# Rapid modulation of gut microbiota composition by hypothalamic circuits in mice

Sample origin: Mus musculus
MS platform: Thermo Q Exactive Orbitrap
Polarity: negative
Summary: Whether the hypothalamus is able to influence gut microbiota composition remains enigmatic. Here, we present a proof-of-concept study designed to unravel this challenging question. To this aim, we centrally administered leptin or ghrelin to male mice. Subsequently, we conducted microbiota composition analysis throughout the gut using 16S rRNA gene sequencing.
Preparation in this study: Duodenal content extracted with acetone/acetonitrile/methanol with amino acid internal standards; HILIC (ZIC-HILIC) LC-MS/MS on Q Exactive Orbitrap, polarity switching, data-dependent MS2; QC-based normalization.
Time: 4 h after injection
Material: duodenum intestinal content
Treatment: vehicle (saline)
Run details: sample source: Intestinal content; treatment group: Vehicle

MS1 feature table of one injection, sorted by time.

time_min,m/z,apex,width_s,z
9.83,82.9546,5.9e5,16,-
9.83,212.0241,4.6e5,13,-
9.83,219.0814,3.9e5,16,-
9.83,84.9518,2.5e5,45,-
9.83,292.1302,2.2e5,10,-
9.83,210.9839,1.4e5,125,-
9.83,142.9830,9.6e4,32,-
9.83,96.0100,9.0e4,115,-
9.83,460.2231,9.0e4,16,-
9.83,387.1884,7.8e4,13,-
9.83,269.0879,6.9e4,22,-
9.83,474.2564,6.7e4,23,-
9.83,177.0414,6.5e4,60,-
9.83,156.0063,3.5e4,77,-
9.83,91.0974,3.0e4,35,-
9.88,254.9816,8.8e5,19,-
9.88,288.1563,6.8e5,16,1
9.88,71.0139,5.2e5,29,-
9.88,161.0467,4.7e5,13,-
9.88,119.0362,3.8e5,19,-
9.88,330.1671,2.8e5,13,-
9.88,143.0361,2.8e5,13,-
9.88,101.0255,2.6e5,19,-
9.88,113.0257,2.6e5,16,-
9.88,324.1333,2.6e5,23,-
9.88,145.0518,1.2e5,105,-
9.88,441.1575,1.2e5,13,-
9.88,351.1529,9.3e4,26,-
9.88,326.1305,8.8e4,22,-
9.88,92.9755,8.7e4,83,-
9.88,260.0772,7.6e4,13,-
9.88,122.9769,5.2e4,74,-
9.93,226.0724,7.0e5,13,-
9.93,391.1656,3.6e5,13,-
9.93,302.1722,3.3e5,13,-
9.93,401.2044,2.8e5,13,-
9.93,365.1598,2.6e5,16,-
9.93,131.0362,2.3e5,93,-
9.93,248.0540,2.0e5,13,-
9.93,315.1675,1.7e5,19,-
